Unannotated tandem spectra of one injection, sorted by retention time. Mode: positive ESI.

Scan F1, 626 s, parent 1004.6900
[84.049:36];[86.099:81];[154.164:22];[185.168:34];[197.137:26];[199.188:31]
[227.182:27];[292.237:32];[296.202:24];[320.231:57];[328.198:29];[338.240:87]
[339.247:30];[395.274:56];[405.322:33];[433.317:100];[434.310:28];[451.325:53]
[469.338:23];[546.400:36];[621.443:21];[667.462:24]

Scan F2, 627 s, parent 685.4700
[72.085:7];[86.101:67];[87.103:5];[154.160:8];[183.118:11];[185.173:17]
[187.112:5];[199.187:100];[200.188:10];[201.129:50];[202.138:5];[213.171:8]
[215.108:12];[227.184:48];[228.184:6];[229.125:20];[245.192:5];[267.253:10]
[328.196:17];[342.207:14];[395.276:6];[441.282:6]

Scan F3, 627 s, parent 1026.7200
[86.100:100];[199.187:80];[200.188:52];[201.130:61];[202.134:31];[227.183:91]
[228.185:60];[229.125:30];[328.195:37];[329.199:43];[338.241:69];[339.246:81]
[340.246:42];[342.211:31];[356.252:52];[357.255:72];[358.259:40];[442.286:40]
[443.288:31];[452.333:35];[470.341:49];[471.345:34]

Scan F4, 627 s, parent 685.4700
[86.100:69];[87.105:5];[154.163:10];[183.117:8];[185.172:16];[199.186:100]
[200.188:20];[201.128:62];[213.167:9];[215.108:9];[227.183:68];[228.187:7]
[229.123:19];[245.192:6];[296.209:8];[328.195:22];[395.281:8];[423.274:4]
[441.280:9]

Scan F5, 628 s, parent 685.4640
[72.084:7];[86.101:71];[154.162:6];[169.101:7];[183.120:7];[185.169:18]
[187.116:8];[199.188:100];[200.190:14];[201.130:55];[202.126:7];[213.166:10]
[215.110:12];[227.184:56];[228.173:6];[228.187:7];[229.128:13];[245.194:9]
[267.253:9];[296.204:6];[328.195:30];[342.210:8]

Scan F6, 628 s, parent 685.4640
[72.084:5];[86.100:46];[87.102:5];[154.164:7];[185.171:8];[199.186:100]
[200.191:8];[201.131:49];[213.168:9];[215.111:10];[227.182:42];[228.186:11]
[229.128:8];[281.234:4];[295.249:5];[296.205:12];[328.195:12];[342.209:5]
[360.223:5]

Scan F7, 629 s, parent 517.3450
[86.103:3];[123.002:3];[157.066:3];[165.053:4];[230.105:4];[291.170:10]
[291.198:6];[361.264:4];[373.250:8];[403.270:12];[404.284:5];[415.290:4]
[418.120:7];[441.327:16];[442.329:5];[458.149:4];[469.933:9];[473.349:3]
[474.357:7];[485.322:23];[486.322:6];[517.342:100]

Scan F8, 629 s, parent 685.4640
[72.082:6];[86.100:81];[87.103:6];[141.109:9];[183.118:11];[185.172:15]
[199.188:100];[200.193:25];[201.131:64];[202.135:9];[213.166:11];[215.107:10]
[227.182:58];[228.190:10];[229.124:20];[230.121:7];[245.191:9];[267.249:13]
[282.177:7];[328.199:23];[342.211:15];[413.285:6]

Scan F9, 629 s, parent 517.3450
[89.065:3];[118.040:3];[221.138:3];[230.091:3];[291.181:7];[360.256:2]
[361.257:4];[403.269:6];[404.280:3];[406.117:5];[418.128:5];[441.322:36]
[442.337:20];[443.341:3];[473.353:6];[473.373:3];[485.318:41];[486.315:10]
[487.327:11];[488.331:3];[499.329:9];[517.344:100]

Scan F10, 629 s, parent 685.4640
[86.101:49];[132.109:4];[154.163:8];[169.101:5];[183.118:9];[184.120:4]
[199.187:100];[200.196:9];[201.130:47];[202.131:5];[213.165:10];[215.107:7]
[227.182:59];[228.183:16];[229.126:12];[245.195:8];[267.252:11];[268.264:5]
[328.194:17];[329.197:5];[343.213:4]

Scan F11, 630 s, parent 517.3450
[95.093:2];[158.077:2];[291.180:6];[351.090:2];[374.261:2];[403.266:5]
[404.240:2];[404.283:3];[405.289:2];[406.105:3];[418.124:2];[441.325:19]
[442.329:6];[443.313:2];[443.337:2];[456.348:4];[473.352:6];[473.402:2]
[485.315:28];[486.319:9];[487.331:3];[517.342:100]

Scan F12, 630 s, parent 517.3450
[91.056:2];[112.990:4];[137.062:2];[192.077:2];[291.176:6];[361.244:3]
[373.250:2];[403.279:2];[404.275:2];[441.326:12];[441.370:2];[442.326:3]
[443.339:2];[473.325:2];[473.352:3];[474.350:2];[474.382:2];[485.322:25]
[486.310:3];[487.333:2];[499.352:2];[517.343:100]

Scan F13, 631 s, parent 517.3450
[91.056:2];[107.093:4];[147.127:2];[242.156:3];[291.181:6];[326.935:3]
[373.261:4];[387.238:3];[403.271:5];[403.293:2];[404.278:3];[418.113:3]
[441.325:24];[442.331:5];[443.354:3];[455.349:3];[473.351:7];[485.316:23]
[486.316:7];[487.317:2];[488.348:4];[517.344:100]

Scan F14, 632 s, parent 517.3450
[146.074:2];[178.060:3];[230.099:2];[291.183:9];[335.015:3];[361.263:4]
[371.245:2];[397.910:2];[403.271:11];[404.269:3];[406.128:4];[408.112:3]
[418.120:4];[441.327:30];[442.325:5];[473.354:9];[485.315:24];[486.322:13]
[487.326:8];[499.334:2];[500.332:4];[517.345:100]

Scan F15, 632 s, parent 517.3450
[105.071:2];[131.098:2];[266.981:5];[291.185:4];[373.250:6];[374.280:2]
[390.081:2];[403.271:6];[404.288:2];[418.108:6];[441.328:21];[442.331:7]
[443.341:2];[455.346:2];[473.346:3];[473.366:3];[474.349:2];[485.316:24]
[486.320:5];[487.341:4];[499.318:2];[517.338:100]

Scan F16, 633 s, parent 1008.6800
[86.099:60];[185.170:23];[199.188:75];[201.130:46];[213.167:23];[227.183:70]
[229.126:56];[231.177:18];[326.253:24];[328.198:77];[338.241:89];[342.215:44]
[356.252:100];[395.271:18];[441.281:77];[451.328:38];[455.319:33];[469.338:46]
[517.346:18];[568.411:20];[582.424:25];[671.440:22]

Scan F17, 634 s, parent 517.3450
[84.048:4];[91.058:4];[135.046:3];[170.117:3];[291.179:6];[361.252:3]
[373.258:4];[403.270:12];[405.285:4];[406.119:3];[418.122:4];[441.326:34]
[442.327:7];[460.130:4];[473.346:3];[474.358:4];[485.318:29];[486.321:13]
[487.330:6];[488.322:4];[489.340:4];[517.343:100]

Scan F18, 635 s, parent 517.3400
[91.059:11];[135.048:5];[171.081:4];[291.176:3];[291.191:4];[323.196:5]
[372.242:5];[373.259:10];[389.264:3];[403.266:24];[406.134:3];[441.324:45]
[442.343:4];[444.351:3];[468.284:4];[473.338:4];[474.355:4];[485.315:38]
[486.317:10];[487.328:12];[499.325:7];[517.344:100]

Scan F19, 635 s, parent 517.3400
[117.074:4];[136.124:7];[267.243:5];[291.189:6];[292.169:5];[361.242:7]
[373.256:5];[403.271:17];[404.243:5];[404.285:5];[425.325:8];[441.324:47]
[442.316:18];[443.323:10];[458.154:5];[473.353:11];[474.354:9];[485.315:57]
[486.312:16];[487.334:10];[499.325:9];[517.339:100]

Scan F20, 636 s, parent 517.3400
[81.075:7];[84.046:4];[135.118:5];[217.100:4];[298.076:4];[361.255:4]
[373.290:4];[403.268:14];[404.239:4];[404.282:4];[418.256:5];[441.324:58]
[442.327:8];[473.345:8];[474.341:5];[485.309:38];[486.318:14];[487.323:6]
[487.717:6];[489.326:6];[499.324:6];[517.344:100]

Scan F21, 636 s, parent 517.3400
[121.107:4];[132.112:4];[145.111:5];[155.128:3];[165.058:5];[165.079:5]
[199.181:3];[240.242:5];[291.186:4];[316.390:4];[322.190:4];[403.276:10]
[405.229:3];[441.330:26];[442.330:12];[444.347:4];[474.341:7];[485.314:43]
[486.307:4];[486.339:4];[487.331:8];[517.342:100]

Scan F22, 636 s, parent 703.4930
[335.227:12];[336.234:2];[391.253:6];[392.262:2];[591.371:2];[703.492:100]

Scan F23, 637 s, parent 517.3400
[107.098:8];[171.087:7];[211.109:8];[227.179:7];[250.146:8];[294.973:7]
[300.935:6];[325.176:6];[361.250:13];[371.246:6];[373.259:11];[403.254:9]
[404.287:9];[441.318:60];[442.337:21];[443.341:7];[473.347:24];[474.342:7]
[485.305:9];[485.322:11];[487.323:17];[517.343:100]

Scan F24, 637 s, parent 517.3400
[84.050:3];[86.103:8];[140.089:3];[145.110:5];[165.056:4];[185.119:3]
[201.131:5];[209.173:16];[291.180:4];[371.260:3];[373.248:4];[387.225:8]
[403.277:16];[430.158:4];[441.319:23];[442.330:13];[456.334:4];[473.350:24]
[485.314:46];[486.322:16];[487.332:13];[517.344:100]

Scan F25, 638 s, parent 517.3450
[84.048:7];[86.101:8];[131.090:6];[147.071:8];[165.055:13];[226.216:5]
[265.024:8];[281.066:10];[380.244:5];[403.271:19];[418.376:7];[425.331:6]
[441.328:20];[442.325:11];[473.329:6];[473.356:8];[485.316:29];[486.325:9]
[487.327:8];[488.336:5];[499.324:6];[517.340:100]

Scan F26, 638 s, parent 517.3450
[84.049:6];[86.102:4];[131.088:3];[147.073:9];[149.050:7];[201.128:6]
[248.993:4];[265.026:12];[281.059:17];[282.062:4];[326.969:10];[403.263:6]
[441.332:7];[442.322:6];[455.330:6];[473.352:16];[474.366:6];[485.315:24]
[486.318:12];[487.327:7];[499.334:4];[517.342:100]

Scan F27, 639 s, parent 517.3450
[73.051:6];[84.047:6];[86.101:12];[107.091:6];[147.072:20];[207.036:6]
[226.217:6];[248.993:8];[265.028:20];[281.061:39];[282.059:12];[282.084:5]
[326.972:14];[390.267:6];[403.270:5];[404.270:6];[441.324:13];[442.340:6]
[473.354:8];[485.309:16];[488.332:5];[517.341:100]

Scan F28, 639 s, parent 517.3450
[73.050:11];[84.050:14];[86.100:39];[147.072:42];[148.067:8];[149.047:15]
[149.058:9];[199.189:16];[201.130:13];[207.038:9];[248.995:20];[265.029:39]
[281.061:79];[283.059:10];[310.286:10];[326.971:33];[341.022:10];[403.280:13]
[441.325:18];[473.359:14];[485.312:9];[517.344:100]

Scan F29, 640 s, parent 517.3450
[73.050:24];[84.051:13];[86.101:25];[102.057:8];[147.072:38];[148.072:10]
[149.052:17];[201.129:17];[207.040:11];[221.098:7];[227.183:7];[249.004:12]
[265.028:45];[266.030:9];[266.999:8];[281.059:100];[282.060:16];[326.973:35]
[327.968:12];[403.269:11];[485.314:7];[517.344:60]

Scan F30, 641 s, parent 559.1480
[155.994:1];[211.018:1];[230.024:1];[283.057:1];[559.143:100]

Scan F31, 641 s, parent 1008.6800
[86.100:43];[185.171:18];[199.186:59];[201.130:42];[227.182:87];[229.125:37]
[231.178:21];[328.195:81];[328.256:12];[338.241:100];[342.210:27];[346.208:13]
[356.252:99];[357.255:15];[395.275:17];[396.260:11];[441.282:61];[451.328:39]
[455.312:18];[469.339:62];[582.423:22];[671.448:26]

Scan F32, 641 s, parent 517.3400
[84.048:16];[86.100:48];[102.059:11];[147.071:32];[149.051:24];[199.187:12]
[201.131:12];[207.040:8];[221.092:10];[229.131:7];[248.998:14];[250.001:9]
[265.025:39];[266.031:13];[267.004:7];[281.059:100];[282.065:19];[326.976:34]
[342.210:6];[403.271:12];[473.352:9];[517.339:60]

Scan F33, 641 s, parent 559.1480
[209.062:1];[211.020:1];[269.027:1];[277.120:1];[283.058:1];[359.179:1]
[386.172:1];[559.145:100]

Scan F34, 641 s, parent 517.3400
[73.051:11];[84.049:24];[86.101:43];[97.105:10];[102.061:14];[147.071:41]
[149.050:29];[199.187:23];[201.130:21];[207.038:12];[226.220:9];[229.122:9]
[248.995:18];[265.025:44];[267.011:10];[281.059:100];[282.062:20];[326.975:49]
[327.976:13];[403.270:17];[404.283:8];[517.343:66]

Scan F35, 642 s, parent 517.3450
[73.051:11];[84.049:19];[86.101:100];[95.089:11];[102.060:14];[147.069:43]
[148.070:12];[149.051:32];[154.161:19];[199.187:30];[201.128:28];[207.038:14]
[248.993:12];[265.028:41];[281.060:86];[282.060:12];[326.976:29];[327.975:18]
[403.274:26];[441.325:11];[485.313:24];[517.345:91]

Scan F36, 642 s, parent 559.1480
[131.092:1];[186.039:1];[211.020:1];[212.041:1];[223.081:1];[252.960:1]
[333.102:1];[376.077:1];[467.278:1];[554.972:1];[559.147:100]

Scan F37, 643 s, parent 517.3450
[73.051:8];[84.049:19];[86.101:96];[109.107:9];[147.073:24];[149.049:17]
[165.052:9];[183.118:18];[199.187:32];[201.130:31];[202.134:7];[227.182:11]
[229.125:11];[248.997:10];[265.025:30];[281.060:48];[320.225:9];[326.973:18]
[356.249:12];[403.272:17];[485.309:9];[517.342:100]

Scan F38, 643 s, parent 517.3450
[84.047:43];[86.101:87];[102.059:14];[119.089:13];[147.071:44];[149.050:27]
[154.166:10];[157.107:10];[166.094:9];[183.118:17];[199.187:32];[201.129:39]
[229.108:13];[229.129:14];[248.994:17];[265.029:41];[281.059:78];[282.062:10]
[326.977:37];[403.272:40];[512.176:9];[517.342:100]

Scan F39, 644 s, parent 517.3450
[84.048:31];[86.100:100];[109.105:8];[147.074:9];[149.053:9];[177.890:9]
[199.190:22];[201.129:26];[203.125:8];[207.038:11];[221.094:10];[227.185:12]
[229.128:14];[248.999:8];[265.027:25];[281.059:33];[299.190:14];[326.973:21]
[338.232:7];[403.273:14];[485.319:11];[517.346:98]

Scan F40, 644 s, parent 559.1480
[91.048:1];[93.072:1];[97.105:2];[110.106:1];[121.066:1];[121.105:1]
[156.122:2];[171.125:1];[197.021:1];[203.067:2];[207.129:1];[211.039:3]
[213.080:1];[282.061:2];[287.021:3];[307.105:2];[337.198:2];[339.130:1]
[341.130:2];[387.290:2];[403.136:3];[559.144:100]

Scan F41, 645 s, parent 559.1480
[91.063:2];[93.076:3];[106.072:2];[145.010:1];[158.996:2];[160.127:1]
[164.110:1];[174.141:2];[175.043:2];[211.046:2];[222.950:1];[237.055:3]
[283.051:1];[354.120:1];[383.754:3];[385.182:1];[393.396:1];[413.163:1]
[469.186:3];[495.226:4];[504.250:2];[559.146:100]

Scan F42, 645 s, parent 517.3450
[69.073:8];[84.046:13];[86.100:76];[102.059:8];[135.124:11];[147.069:11]
[199.187:18];[201.127:25];[226.231:11];[229.131:11];[265.031:8];[267.002:8]
[272.148:9];[281.057:29];[326.974:16];[403.272:17];[404.271:34];[441.315:9]
[472.281:10];[485.303:19];[489.346:8];[517.346:100]

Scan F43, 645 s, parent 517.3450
[81.074:20];[84.046:85];[86.100:80];[95.091:20];[102.059:21];[109.102:16]
[130.055:37];[147.068:50];[182.124:16];[183.115:26];[184.121:18];[199.182:37]
[200.168:16];[201.132:35];[265.037:15];[281.065:21];[342.213:16];[403.288:14]
[442.337:23];[485.317:38];[486.323:31];[517.343:100]

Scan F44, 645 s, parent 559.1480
[93.075:3];[116.060:4];[119.088:6];[132.062:4];[136.049:6];[137.093:6]
[157.107:3];[159.126:8];[170.006:5];[173.143:3];[209.032:3];[209.052:9]
[234.143:5];[260.143:3];[283.142:7];[303.109:3];[345.715:5];[472.247:4]
[481.278:4];[501.388:3];[540.379:11];[559.150:100]

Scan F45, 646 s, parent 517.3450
[84.049:13];[86.100:20];[141.096:11];[151.040:17];[199.186:26];[201.129:24]
[209.200:9];[227.185:9];[239.983:10];[265.025:12];[281.063:20];[356.230:20]
[361.256:9];[373.255:8];[404.274:9];[423.322:12];[442.325:11];[474.355:10]
[485.313:38];[499.336:9];[507.471:15];[517.347:100]

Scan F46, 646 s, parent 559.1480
[86.096:12];[95.094:7];[119.089:5];[133.103:8];[143.090:5];[155.089:5]
[169.113:5];[170.115:5];[182.117:7];[195.027:8];[197.133:7];[198.042:13]
[281.041:8];[309.150:8];[320.239:6];[413.165:5];[469.418:5];[485.131:11]
[502.398:8];[518.356:7];[540.379:6];[559.147:100]

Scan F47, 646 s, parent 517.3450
[84.050:26];[86.100:63];[102.059:16];[130.063:12];[148.067:17];[165.057:26]
[183.120:26];[199.189:19];[201.126:33];[227.188:23];[280.174:14];[281.069:12]
[331.128:12];[360.241:17];[403.273:14];[441.327:49];[442.328:15];[455.331:13]
[473.362:14];[485.311:28];[487.337:14];[517.338:100]

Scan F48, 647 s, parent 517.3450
[81.073:9];[84.048:13];[86.100:28];[135.044:5];[149.053:5];[165.059:5]
[199.186:8];[265.026:10];[269.200:8];[292.187:6];[294.307:5];[296.209:6]
[348.035:6];[403.272:22];[441.319:44];[442.328:13];[443.337:12];[473.353:12]
[474.353:9];[485.312:37];[486.323:10];[517.341:100]

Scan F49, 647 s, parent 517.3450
[73.052:5];[84.048:8];[86.101:43];[109.102:6];[117.074:5];[165.055:5]
[171.084:6];[199.185:19];[201.129:18];[229.118:5];[229.140:6];[267.257:5]
[326.960:8];[373.259:7];[403.255:4];[403.276:8];[441.322:35];[473.356:28]
[474.359:5];[485.318:40];[486.324:15];[517.344:100]

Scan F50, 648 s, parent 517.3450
[84.049:11];[86.101:35];[102.061:5];[154.164:10];[199.185:11];[201.131:10]
[209.199:8];[227.177:9];[310.262:10];[336.266:5];[342.223:6];[362.255:5]
[403.271:10];[404.279:6];[425.342:6];[441.324:32];[442.324:6];[473.347:27]
[485.312:41];[486.326:14];[487.329:5];[517.342:100]

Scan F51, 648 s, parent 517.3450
[84.049:18];[86.100:37];[87.106:6];[102.061:6];[141.110:5];[154.164:6]
[156.103:5];[165.059:8];[199.189:6];[201.129:9];[209.203:8];[227.183:7]
[338.230:5];[403.270:14];[404.265:7];[441.311:5];[441.330:21];[442.331:6]
[473.362:8];[485.322:34];[486.315:14];[517.343:100]

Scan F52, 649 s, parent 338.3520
[67.056:18];[69.075:46];[79.058:25];[81.073:54];[83.090:100];[85.106:29]
[91.059:34];[93.075:88];[95.088:95];[97.068:32];[97.107:61];[100.081:36]
[105.078:26];[107.089:93];[109.107:24];[111.085:50];[114.096:27];[119.089:17]
[121.105:27];[128.070:15];[135.123:32];[210.106:20]

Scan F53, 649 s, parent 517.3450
[84.048:14];[86.101:54];[154.166:11];[183.120:7];[197.121:6];[199.187:20]
[201.129:11];[209.197:5];[227.185:5];[229.125:4];[342.214:5];[373.262:4]
[403.276:7];[404.271:5];[441.325:17];[442.326:9];[455.339:8];[473.353:12]
[474.353:7];[485.316:34];[486.321:8];[517.344:100]

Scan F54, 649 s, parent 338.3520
[67.057:30];[69.073:29];[72.083:19];[77.040:21];[79.058:43];[81.075:87]
[83.089:53];[86.065:40];[86.100:26];[91.060:40];[93.075:74];[95.091:100]
[97.070:34];[97.107:80];[100.082:35];[105.075:21];[107.090:62];[109.105:42]
[111.087:41];[114.095:31];[121.104:67];[145.098:20]

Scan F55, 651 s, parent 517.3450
[84.048:24];[86.100:100];[87.103:6];[102.059:11];[130.055:10];[154.163:10]
[183.116:7];[199.187:40];[201.130:24];[209.197:9];[227.182:14];[229.124:6]
[267.251:6];[269.191:5];[296.203:6];[338.242:7];[342.206:10];[356.250:7]
[441.329:8];[473.358:6];[485.320:7];[517.340:78]

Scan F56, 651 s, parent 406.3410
[95.087:11];[105.073:5];[109.105:10];[122.060:12];[125.975:5];[133.018:5]
[136.126:5];[137.030:13];[143.091:11];[159.125:6];[162.818:6];[165.024:100]
[185.137:6];[195.137:6];[243.117:10];[249.170:6];[253.112:10];[274.126:7]
[281.169:5];[305.982:6];[306.993:5];[360.321:7]

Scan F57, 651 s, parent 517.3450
[84.049:24];[86.100:100];[87.106:5];[102.060:15];[130.056:7];[154.165:10]
[183.121:5];[199.188:35];[201.131:27];[226.225:7];[227.182:12];[229.126:12]
[267.251:6];[338.240:7];[342.214:7];[356.251:5];[403.273:9];[441.326:8]
[455.346:5];[473.358:7];[485.310:8];[517.344:64]

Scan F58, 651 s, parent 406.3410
[81.038:5];[87.105:6];[91.059:4];[91.067:4];[95.088:10];[98.985:7]
[133.105:14];[135.090:5];[157.107:8];[158.107:5];[159.086:6];[162.052:6]
[165.025:100];[171.120:8];[183.112:5];[187.157:5];[201.120:6];[248.990:8]
[292.996:5];[360.330:17];[361.325:23];[390.025:11]

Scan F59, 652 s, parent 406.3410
[95.091:17];[106.041:5];[107.087:5];[109.106:10];[117.073:14];[118.997:10]
[135.028:5];[161.103:5];[161.900:21];[165.023:100];[166.028:5];[170.115:6]
[184.082:6];[194.104:5];[220.989:7];[238.175:5];[247.164:13];[264.174:7]
[290.994:6];[292.987:8];[293.992:5];[360.334:10]

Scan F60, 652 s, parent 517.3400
[84.048:22];[86.100:100];[102.059:13];[130.056:6];[154.164:13];[183.119:9]
[199.186:36];[201.129:25];[202.135:5];[209.196:6];[227.183:15];[229.127:8]
[267.251:6];[342.213:6];[356.250:4];[517.342:15]

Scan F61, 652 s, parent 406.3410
[79.066:5];[81.038:5];[87.049:4];[95.094:4];[122.042:4];[129.067:5]
[130.087:4];[137.027:13];[145.111:4];[154.079:6];[165.023:100];[166.029:8]
[175.159:5];[193.002:5];[200.045:5];[208.132:4];[224.966:7];[230.202:4]
[283.266:5];[304.007:5];[310.167:6];[347.239:8]

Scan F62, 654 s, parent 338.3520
[69.074:77];[71.088:17];[77.043:43];[79.058:37];[81.075:50];[83.053:17]
[83.089:100];[86.065:16];[91.058:17];[93.074:74];[95.090:82];[97.068:20]
[97.106:76];[100.079:20];[107.090:60];[109.105:30];[111.086:34];[111.122:16]
[114.093:22];[121.105:44];[125.102:26];[135.121:21]

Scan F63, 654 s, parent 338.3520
[67.058:22];[69.074:67];[71.093:13];[72.087:16];[77.043:22];[79.057:39]
[81.074:28];[83.090:90];[86.101:18];[91.056:30];[93.073:100];[94.076:14]
[95.090:66];[97.068:30];[97.105:80];[100.081:20];[107.088:63];[109.108:23]
[111.083:17];[121.106:42];[135.124:26];[149.139:15]
